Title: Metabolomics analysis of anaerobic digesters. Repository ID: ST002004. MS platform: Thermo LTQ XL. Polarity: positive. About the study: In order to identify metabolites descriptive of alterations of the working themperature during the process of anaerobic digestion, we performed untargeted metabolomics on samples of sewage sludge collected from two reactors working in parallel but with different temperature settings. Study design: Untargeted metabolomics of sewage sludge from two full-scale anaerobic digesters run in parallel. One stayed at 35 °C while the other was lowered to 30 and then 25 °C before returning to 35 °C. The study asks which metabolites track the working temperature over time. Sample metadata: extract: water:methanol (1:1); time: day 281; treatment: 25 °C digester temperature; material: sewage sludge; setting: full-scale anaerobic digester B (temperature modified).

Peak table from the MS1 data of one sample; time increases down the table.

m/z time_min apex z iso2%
114.091 7.59 1.9e4 - -
378.321 7.59 1.3e4 - -
343.295 7.59 8.7e3 - -
77.071 7.61 8.2e3 - -
246.206 7.62 1.5e5 - -
260.221 7.62 1.2e4 - -
754.441 7.62 9.9e3 - -
326.067 7.62 8.0e3 - -
118.086 7.64 3.3e4 - -
407.205 7.64 8.4e3 - -
703.501 7.65 3.3e4 - -
120.966 7.65 1.2e4 - -
380.254 7.65 1.1e4 - -
122.096 7.67 1.0e5 1 -
247.209 7.67 2.2e4 - -
318.181 7.67 1.4e4 - -
105.069 7.67 1.2e4 - -
105.042 7.67 8.0e3 - -
60.044 7.68 3.3e5 - -
192.141 7.68 2.9e4 - -
739.573 7.68 1.2e4 - -
161.107 7.70 5.4e4 - -
112.896 7.70 1.8e4 - -
286.106 7.70 1.5e4 - -
459.350 7.70 1.2e4 - -
79.989 7.71 3.7e5 - -
144.080 7.71 2.6e4 - -
287.116 7.73 8.8e4 - -
370.179 7.73 1.7e4 - -
336.191 7.73 1.2e4 - -
111.091 7.73 1.0e4 - -
136.940 7.74 3.0e4 - -
344.254 7.74 2.9e4 - -
268.097 7.74 2.7e4 - -
246.242 7.74 1.5e4 - -
507.328 7.74 1.1e4 - -
389.713 7.76 1.1e4 - -
60.044 7.77 3.2e5 - -
379.248 7.79 1.8e4 - -
286.106 7.80 1.4e4 - -
740.464 7.80 9.7e3 - -
79.989 7.82 4.0e5 - -
60.044 7.82 3.7e5 - -
165.109 7.82 1.1e5 - -
117.113 7.82 2.3e4 - -
123.087 7.83 1.1e4 - -
761.395 7.83 1.0e4 - -
96.921 7.83 1.0e4 - -
104.992 7.83 8.3e3 - -
199.180 7.85 1.1e4 - -
479.278 7.86 1.4e4 - -
178.125 7.86 1.3e4 - -
81.044 7.86 1.0e4 - -
325.072 7.86 9.2e3 - -
95.060 7.86 8.2e3 - -
60.044 7.88 3.9e5 - -
346.738 7.88 1.4e4 - -
287.116 7.89 8.9e4 1 7
83.060 7.89 1.1e4 - -
164.099 7.89 9.2e3 - -
146.099 7.89 9.1e3 - -
81.987 7.91 1.8e4 - -
104.107 7.91 9.9e3 - -
411.726 7.92 1.3e4 - -
356.352 7.94 1.1e4 - -
411.321 7.94 1.1e4 - -
325.072 7.94 1.1e4 - -
472.317 7.94 1.1e4 - -
232.190 7.94 9.9e3 - -
165.109 7.95 1.3e5 - -
401.261 7.95 2.7e4 2 -
199.038 7.95 1.5e4 - -
81.044 7.95 9.1e3 - -
204.141 7.95 9.0e3 - -
286.118 7.97 3.0e4 - -
178.122 7.97 2.4e4 - -
358.287 7.97 1.2e4 - -
412.227 7.97 9.0e3 - -
368.752 7.98 2.2e4 - -
180.138 8.00 2.1e4 - -
79.989 8.01 3.7e5 - -
300.289 8.01 1.2e4 - -
366.202 8.01 1.0e4 - -
503.376 8.01 1.0e4 - -
171.068 8.01 8.5e3 - -
165.109 8.03 1.2e5 - -
267.133 8.03 1.2e4 - -
263.142 8.04 3.1e4 - -
390.765 8.04 2.4e4 2 -
212.086 8.04 1.1e4 - -
164.140 8.04 1.0e4 - -
245.186 8.06 3.7e5 1 -
164.107 8.06 5.5e4 - -
380.300 8.06 2.3e4 2 -
109.076 8.06 1.7e4 - -
146.093 8.06 1.6e4 - -
326.067 8.06 9.1e3 - -
263.178 8.06 9.1e3 - -
79.989 8.07 4.1e5 - -
120.966 8.07 2.1e4 - -
483.311 8.07 1.5e4 - -
164.079 8.07 1.0e4 - -
111.091 8.07 1.0e4 - -
60.044 8.09 3.7e5 - -
453.343 8.09 5.6e4 2 -
472.316 8.09 3.5e4 2 -
138.091 8.09 2.3e4 - -
97.076 8.09 9.9e3 - -
109.076 8.10 1.9e4 - -
433.739 8.10 1.4e4 - -
88.075 8.12 6.6e4 - -
114.091 8.12 1.8e4 - -
334.274 8.12 1.6e4 - -
445.302 8.12 8.6e3 - -
402.314 8.13 2.1e4 2 -
412.778 8.13 1.8e4 2 -
359.735 8.13 1.3e4 - -
423.274 8.15 3.8e4 2 -
202.180 8.15 3.3e4 - -
316.223 8.15 2.5e4 - -
295.165 8.15 1.8e4 - -
500.380 8.15 1.3e4 - -
415.291 8.15 1.1e4 - -
87.091 8.15 9.1e3 - -
192.141 8.16 3.4e4 - -
123.093 8.16 2.5e4 - -
286.108 8.16 1.7e4 - -
146.099 8.16 1.2e4 - -
100.112 8.16 1.0e4 - -
281.149 8.18 9.4e3 - -
434.791 8.19 2.6e4 2 -
424.326 8.19 2.2e4 2 -
200.139 8.19 2.2e4 - -
256.963 8.19 9.1e3 - -
328.321 8.19 9.1e3 - -
199.180 8.19 8.2e3 - -
207.159 8.22 1.1e4 - -
81.044 8.22 9.2e3 - -
445.287 8.24 2.6e4 2 -
237.123 8.24 2.5e4 - -
346.233 8.24 1.8e4 - -
74.096 8.25 7.7e4 - -
445.289 8.25 3.1e4 2 -
409.259 8.25 1.4e4 - -
330.238 8.27 2.2e4 - -
701.494 8.28 1.0e4 - -
114.892 8.28 8.2e3 - -
455.752 8.30 1.7e4 2 -
164.120 8.30 8.6e3 - -
446.340 8.31 2.0e4 2 -
456.803 8.31 2.0e4 - -
419.276 8.31 1.7e4 - -
458.296 8.31 1.5e4 - -
146.980 8.31 9.9e3 - -
166.113 8.33 1.0e4 - -
150.094 8.33 9.1e3 - -
467.300 8.34 2.4e4 2 -
477.765 8.34 1.3e4 2 -
326.066 8.34 1.2e4 - -
107.055 8.34 1.0e4 - -
488.230 8.34 9.6e3 - -
166.115 8.34 8.3e3 - -
376.320 8.36 4.8e4 1 -
164.106 8.36 4.4e4 - -
192.141 8.36 3.6e4 - -
478.816 8.36 1.6e4 2 -
468.352 8.36 1.6e4 - -
431.272 8.36 1.3e4 - -
231.170 8.37 2.4e5 1 -
350.068 8.37 4.0e4 - -
146.093 8.37 1.6e4 - -
268.097 8.37 1.2e4 - -
83.060 8.37 1.2e4 - -
95.060 8.37 1.0e4 - -
333.042 8.39 8.1e4 1 -
120.966 8.39 1.8e4 - -
286.106 8.39 1.7e4 - -
288.117 8.39 1.6e4 - -
266.157 8.39 1.4e4 - -
260.222 8.39 9.0e3 - -
165.113 8.40 2.7e5 - -
286.120 8.40 1.6e4 - -
164.171 8.40 1.0e4 - -
164.049 8.40 9.9e3 - -
267.171 8.40 8.8e3 - -
142.086 8.40 8.6e3 - -
129.102 8.40 8.2e3 - -
165.109 8.42 1.7e5 - -
166.106 8.42 9.4e4 - -
507.328 8.42 1.4e4 - -
590.425 8.42 1.1e4 - -
441.737 8.42 9.8e3 - -
118.086 8.43 8.4e4 - -
453.285 8.45 1.5e4 - -
468.854 8.45 1.3e4 - -
350.207 8.45 1.1e4 - -
263.139 8.45 8.8e3 - -
490.365 8.46 1.3e4 2 -
293.127 8.46 1.3e4 - -
401.275 8.46 1.2e4 - -
500.829 8.48 1.7e4 2 -
372.347 8.48 9.2e3 - -
489.313 8.49 2.9e4 2 -
499.779 8.49 1.2e4 - -
364.091 8.49 8.4e3 - -
60.044 8.51 3.6e5 - -
287.116 8.51 1.1e5 - -
370.998 8.51 1.6e4 - -
325.072 8.51 1.5e4 - -
512.378 8.51 1.2e4 - -
335.038 8.51 1.1e4 - -
249.126 8.51 9.5e3 - -
158.996 8.52 3.0e4 - -
522.843 8.52 1.8e4 - -
463.302 8.52 1.3e4 - -
98.975 8.52 8.4e3 - -
82.970 8.52 8.0e3 - -
330.263 8.52 8.0e3 - -
81.987 8.54 2.7e4 - -
109.076 8.54 1.2e4 - -
253.118 8.54 9.3e3 - -
314.280 8.55 2.0e4 - -
297.990 8.55 8.8e3 - -
107.055 8.55 8.5e3 - -
142.122 8.55 8.0e3 - -
164.107 8.57 3.8e4 - -
188.070 8.57 1.0e4 - -
458.349 8.58 1.6e4 - -
59.062 8.58 9.2e3 - -
117.113 8.60 1.3e5 - -
302.207 8.60 4.0e4 - -
205.097 8.60 3.7e4 - -
286.106 8.60 1.3e4 - -
485.762 8.60 9.0e3 - -
153.089 8.61 5.2e4 - -
511.326 8.61 2.8e4 2 -
155.087 8.61 2.1e4 - -
109.076 8.61 1.7e4 - -
521.791 8.61 1.4e4 - -
158.153 8.61 8.7e3 - -
60.044 8.63 3.6e5 - -
166.086 8.63 1.4e5 - -
406.202 8.63 1.7e4 - -
59.047 8.63 1.1e4 - -
544.856 8.63 9.9e3 - -
114.892 8.63 8.3e3 - -
475.297 8.64 1.5e4 - -
398.002 8.64 1.0e4 - -
120.080 8.66 1.1e4 - -
611.354 8.66 9.4e3 - -
166.086 8.67 3.3e5 - -
104.992 8.67 9.1e3 - -
566.869 8.69 1.3e4 - -
336.191 8.69 8.7e3 - -
320.258 8.70 2.3e4 - -
229.154 8.70 1.1e4 - -
164.117 8.70 9.4e3 - -
223.107 8.70 8.9e3 - -
199.180 8.70 8.8e3 - -
167.089 8.72 2.2e4 - -
325.072 8.72 1.7e4 - -
109.076 8.72 1.2e4 - -
332.218 8.75 2.5e4 - -
235.074 8.76 6.0e4 - -
348.289 8.76 5.8e4 1 -
533.340 8.76 2.2e4 2 -
288.191 8.76 1.2e4 - -
201.026 8.76 1.2e4 - -
143.048 8.76 9.6e3 - -
60.044 8.78 3.1e5 - -
316.223 8.78 3.2e4 1 -
126.021 8.79 2.4e4 - -
153.032 8.79 1.4e4 - -
543.803 8.79 1.3e4 - -
243.287 8.79 9.7e3 - -
253.085 8.81 1.8e4 - -
256.964 8.81 1.4e4 - -
529.788 8.81 9.4e3 - -
82.052 8.81 7.9e3 - -
59.059 8.82 5.3e4 - -
164.106 8.82 2.7e4 - -
456.350 8.82 8.7e3 - -
217.154 8.84 6.0e4 1 -
112.895 8.84 1.9e4 - -
565.817 8.84 1.3e4 - -
254.157 8.84 9.5e3 - -
81.044 8.84 8.9e3 - -
178.125 8.85 2.2e4 - -
318.202 8.85 2.1e4 - -
286.122 8.85 1.2e4 - -
273.030 8.85 1.0e4 - -
387.260 8.85 9.8e3 - -
98.975 8.85 9.0e3 - -
165.109 8.87 6.7e4 - -
555.353 8.87 1.9e4 2 -
268.098 8.87 1.8e4 - -
325.072 8.87 1.5e4 - -
164.116 8.87 1.2e4 - -
519.323 8.88 1.3e4 - -
60.056 8.90 1.6e4 - -
60.057 8.90 1.4e4 - -
335.037 8.90 8.9e3 - -
507.328 8.91 1.2e4 - -
98.975 8.91 1.0e4 - -
524.305 8.91 9.4e3 - -
345.213 8.91 9.1e3 - -
60.044 8.93 3.5e5 - -
187.036 8.93 8.7e3 - -
114.091 8.94 1.7e4 - -
288.117 8.94 1.7e4 - -
237.123 8.94 1.6e4 - -
325.071 8.94 1.6e4 - -
146.093 8.94 1.3e4 - -
364.284 8.94 1.2e4 - -
326.064 8.94 1.2e4 - -
64.015 8.96 2.6e5 - -
373.244 8.96 1.9e4 - -
140.001 8.97 2.1e5 - -
165.109 8.97 5.9e4 - -
598.295 8.97 9.3e3 - -
86.096 8.99 7.4e4 - -
455.349 8.99 1.3e4 - -
541.337 8.99 1.1e4 - -
253.118 8.99 9.3e3 - -
60.044 9.00 3.4e5 - -
81.987 9.00 2.7e4 - -
204.141 9.00 2.1e4 - -
326.066 9.00 1.8e4 - -
182.031 9.00 8.8e3 - -
215.139 9.02 8.4e3 - -
577.365 9.03 1.4e4 - -
139.991 9.03 8.0e3 - -
164.106 9.05 2.2e4 - -
286.120 9.05 2.0e4 - -
139.050 9.05 1.4e4 - -
609.843 9.05 1.2e4 - -
599.379 9.08 1.1e4 2 -
140.001 9.09 2.3e5 - -
112.895 9.09 2.1e4 - -
164.103 9.09 1.0e4 - -
60.044 9.11 3.1e5 - -
181.028 9.11 1.8e5 - -
455.347 9.11 2.0e4 1 -
64.015 9.12 2.7e5 - -
287.116 9.12 1.4e5 - -
268.097 9.12 4.4e4 - -
117.113 9.14 9.1e4 - -
233.149 9.14 7.0e4 1 -
81.987 9.14 2.8e4 - -
132.104 9.15 1.1e4 - -
621.392 9.17 1.0e4 - -
345.169 9.17 9.1e3 - -
204.016 9.17 8.9e3 - -
114.091 9.18 1.3e4 - -
286.104 9.20 1.9e4 - -
59.047 9.20 1.0e4 - -
304.186 9.20 8.1e3 - -
88.075 9.21 7.5e4 - -
325.072 9.21 3.5e4 - -
164.113 9.21 2.3e4 - -
631.857 9.21 1.4e4 - -
60.057 9.21 1.3e4 - -
390.300 9.23 9.1e3 - -
59.073 9.24 1.1e4 - -
200.018 9.24 8.6e3 - -
392.315 9.26 1.8e4 - -
359.228 9.26 1.4e4 - -
195.043 9.26 8.5e3 - -
507.328 9.26 8.3e3 - -
335.110 9.27 1.4e4 - -
179.035 9.27 8.5e3 - -
546.399 9.29 1.0e4 - -
411.321 9.29 1.0e4 - -
60.044 9.30 3.7e5 - -
203.139 9.30 1.1e5 - -
165.109 9.30 6.4e4 - -
309.098 9.30 1.3e4 - -
141.005 9.30 1.1e4 - -
338.967 9.30 8.4e3 - -
222.005 9.30 8.3e3 - -
243.287 9.30 8.2e3 - -
319.136 9.32 1.4e4 - -
288.116 9.32 1.3e4 - -
499.373 9.32 1.0e4 - -
286.108 9.33 2.7e4 - -
286.097 9.33 1.2e4 - -
182.081 9.35 5.6e4 - -
60.349 9.35 1.0e4 - -
354.941 9.36 1.8e4 - -
279.159 9.36 1.7e4 - -
379.136 9.36 1.7e4 - -
104.106 9.36 1.4e4 - -
98.975 9.38 1.6e4 - -
223.107 9.38 1.2e4 - -
146.094 9.38 1.2e4 - -
136.940 9.39 2.6e5 - -
140.001 9.39 2.5e5 - -
112.895 9.39 2.6e4 - -
286.106 9.41 2.6e4 - -
286.122 9.41 1.9e4 - -
